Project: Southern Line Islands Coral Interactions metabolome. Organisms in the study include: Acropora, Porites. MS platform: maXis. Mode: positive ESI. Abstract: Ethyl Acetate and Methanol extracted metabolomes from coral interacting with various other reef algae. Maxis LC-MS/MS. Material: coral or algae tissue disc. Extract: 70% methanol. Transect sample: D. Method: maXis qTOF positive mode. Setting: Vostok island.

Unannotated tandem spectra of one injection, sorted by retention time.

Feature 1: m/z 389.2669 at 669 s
105.955 51
123.045 47
149.098 48
157.069 46
166.085 48
178.956 47
178.988 51
199.978 46
233.121 48
247.135 55
331.196 45
335.177 45
346.235 46
347.181 50
371.225 52
387.197 83
387.225 73
387.302 100

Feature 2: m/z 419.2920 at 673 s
137.055 63
138.129 58
155.069 52
159.115 54
167.107 55
181.086 54
185.077 52
238.142 65
274.105 53
277.172 53
329.185 53
347.181 90
359.204 52
359.250 53
377.186 59
417.252 93
417.302 100
417.349 57

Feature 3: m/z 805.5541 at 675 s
193.190 29
226.949 100
267.089 29
281.252 31
362.921 43
395.010 32
430.923 35
443.148 34
461.365 37
469.929 30
489.049 43
530.102 31
536.569 34
537.603 32
537.852 31
600.099 29
618.904 29
802.554 67

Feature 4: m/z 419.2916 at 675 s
111.008 32
123.039 54
129.069 34
147.113 34
192.029 32
193.081 56
207.129 32
233.110 32
237.102 45
283.165 34
320.229 33
333.232 44
363.299 33
371.244 41
416.417 52
417.205 37
417.248 100
417.299 81

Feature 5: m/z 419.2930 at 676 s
147.070 50
158.960 43
193.049 49
205.086 46
208.136 43
211.096 45
217.080 48
236.124 50
247.168 44
285.750 51
287.115 45
305.149 51
305.212 45
335.178 47
353.163 45
416.419 100
417.291 77
417.423 85

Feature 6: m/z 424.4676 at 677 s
109.104 62
121.103 39
152.138 38
164.082 40
172.165 71
186.183 39
200.200 86
201.047 39
222.904 40
228.228 100
251.101 39
251.123 54
257.158 41
265.183 40
285.296 39
309.133 40
310.125 46
363.212 54

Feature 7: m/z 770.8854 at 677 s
235.129 37
242.925 27
297.093 33
353.159 35
354.162 34
362.925 100
363.928 33
430.909 77
430.953 27
461.365 28
465.314 30
494.564 28
498.904 67
499.900 31
566.889 50
611.485 29
767.621 29
768.529 27

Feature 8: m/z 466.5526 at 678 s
157.098 37
158.962 68
215.085 37
249.143 40
258.284 38
263.122 44
265.102 40
270.201 48
291.155 40
309.027 40
370.287 45
395.133 38
399.223 38
405.247 43
463.298 72
464.192 38
464.305 100
464.350 55

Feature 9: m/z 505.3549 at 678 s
110.897 25
207.992 23
236.144 26
242.279 38
246.136 24
251.121 33
256.296 27
274.102 21
282.322 27
371.163 28
428.304 21
431.384 21
441.244 22
471.311 24
503.289 83
503.317 100
503.356 39
503.400 65

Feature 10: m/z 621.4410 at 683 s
128.078 30
136.855 31
181.083 33
200.997 31
226.949 100
279.241 31
282.316 40
318.661 28
430.917 31
520.579 47
521.610 31
526.307 32
556.481 30
596.367 29
618.142 48
619.371 75
619.478 60
619.543 31

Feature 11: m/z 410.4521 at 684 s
109.104 31
140.144 29
158.150 100
159.155 35
173.179 33
186.183 69
187.195 31
193.090 34
207.098 35
211.090 34
218.211 34
235.084 31
238.149 29
323.160 33
336.374 30
350.266 29
363.102 37
390.243 39

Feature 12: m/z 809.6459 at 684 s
113.978 37
130.160 39
132.069 44
138.087 43
149.114 81
150.126 67
158.963 47
226.953 100
277.175 40
291.084 39
362.921 42
405.267 39
424.449 38
455.319 43
494.567 54
670.555 42
727.745 41
806.527 48

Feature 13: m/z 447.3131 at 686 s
107.965 46
108.077 48
109.099 43
153.048 57
198.830 44
235.129 96
333.147 48
335.250 50
341.184 42
347.284 63
361.117 43
377.248 52
387.138 42
387.250 45
399.233 65
445.250 91
445.267 93
445.337 100

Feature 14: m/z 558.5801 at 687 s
155.106 42
176.077 45
178.098 54
216.920 62
226.948 100
301.917 54
308.317 43
309.174 43
333.281 54
357.010 45
361.197 49
475.334 69
493.296 50
498.398 47
499.429 54
541.639 50
555.366 53
556.448 67

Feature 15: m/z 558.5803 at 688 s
158.961 100
163.073 50
216.920 60
221.148 50
226.943 77
226.969 51
260.979 47
263.166 50
267.072 46
271.248 46
447.254 44
499.359 57
514.517 44
515.311 51
545.354 50
555.426 55
555.521 53
556.470 57

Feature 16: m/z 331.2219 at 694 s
123.081 67
138.089 98
155.105 31
159.077 65
177.026 73
177.087 90
179.103 78
213.124 76
229.103 55
252.758 57
268.260 55
274.958 39
275.189 100
300.675 82
301.211 59
329.188 69

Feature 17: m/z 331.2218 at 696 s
91.050 77
135.111 87
152.034 83
161.101 100
219.134 62
221.074 70
240.284 68
251.068 53
263.169 68
267.999 42
329.181 60
329.284 68

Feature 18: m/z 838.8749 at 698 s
173.077 42
175.122 35
176.140 22
177.141 23
179.118 30
182.186 23
226.956 75
294.939 31
295.937 31
352.360 23
362.926 78
430.909 100
498.899 40
566.896 31
685.423 22
701.404 24
835.698 22
836.746 21

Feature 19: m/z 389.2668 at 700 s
103.008 56
123.084 60
139.074 100
219.094 57
221.155 53
252.769 55
263.158 60
281.129 51
287.153 61
289.178 64
325.128 66
325.182 52
331.216 60
341.188 52
341.207 56
347.244 57
387.228 99
387.255 57

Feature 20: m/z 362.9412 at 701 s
153.044 14
156.989 15
158.962 93
159.963 18
209.074 15
221.120 16
226.948 19
253.099 14
263.126 14
276.203 17
297.247 14
301.095 14
307.151 23
337.124 15
346.289 15
361.160 22
361.232 97
361.272 100

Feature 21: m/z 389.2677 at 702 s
150.025 59
163.069 100
179.131 54
217.113 51
235.130 48
268.168 55
277.096 58
277.136 84
279.154 53
291.122 54
303.237 52
317.146 51
319.081 49
321.132 54
333.147 49
341.194 71
387.232 94
387.282 55

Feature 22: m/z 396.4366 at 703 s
100.079 80
151.147 79
165.086 88
178.990 73
185.070 79
189.992 73
215.066 89
257.268 80
279.155 96
283.154 73
295.076 88
298.308 71
299.310 82
314.173 71
326.358 82
393.207 80
394.207 100
394.254 79

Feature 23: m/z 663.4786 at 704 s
158.963 33
164.092 32
226.949 88
283.265 26
286.319 25
311.288 36
495.263 52
496.257 29
537.359 26
551.325 100
607.394 33
611.404 27
661.372 33
661.424 64
661.512 43
661.550 26
661.720 25
661.766 25

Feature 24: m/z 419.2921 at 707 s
75.914 59
119.090 42
127.029 56
148.933 43
163.110 48
191.149 45
242.884 50
249.111 47
249.194 42
268.233 49
276.156 52
293.140 63
297.182 43
319.184 80
388.944 43
417.167 51
417.234 93
417.291 100

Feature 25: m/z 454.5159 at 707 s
104.918 46
123.036 45
184.986 49
211.093 44
226.251 100
227.238 49
228.097 54
230.249 96
253.051 63
253.083 46
256.266 47
258.277 48
282.309 71
286.310 45
357.249 54
380.426 45
436.490 72
452.264 54

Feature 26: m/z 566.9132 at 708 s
158.963 48
182.055 7
193.058 6
221.959 6
226.950 100
237.115 8
267.189 7
282.311 9
284.301 10
296.336 6
299.317 6
454.500 6
464.524 9
494.557 7
563.385 13
564.383 8
565.336 14
565.372 16

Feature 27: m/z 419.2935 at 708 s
89.083 41
146.979 46
195.998 48
203.112 44
211.057 45
245.192 45
249.179 55
264.265 42
291.229 44
293.132 41
301.152 41
315.194 43
329.202 41
331.230 45
363.287 43
417.194 58
417.251 98
417.295 100

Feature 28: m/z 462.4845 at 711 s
93.071 42
123.122 45
126.059 39
129.118 35
158.962 49
165.087 42
195.094 35
226.955 36
235.129 66
249.178 42
306.064 37
309.324 46
336.360 100
357.251 36
444.463 58
459.327 35
460.186 36
460.343 83

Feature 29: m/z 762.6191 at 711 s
158.963 71
175.123 44
226.947 100
239.000 50
267.125 45
421.007 58
421.213 62
423.916 56
430.924 52
481.285 48
490.904 55
491.941 45
577.436 63
650.465 51
688.614 56
694.992 46
759.467 64
760.582 86

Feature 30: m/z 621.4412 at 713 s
128.953 32
158.965 40
193.082 48
198.050 31
208.113 30
216.923 50
226.951 100
235.166 31
261.131 32
284.292 26
336.166 26
450.266 29
508.592 26
520.581 35
525.384 27
619.362 29
619.412 64
619.503 31
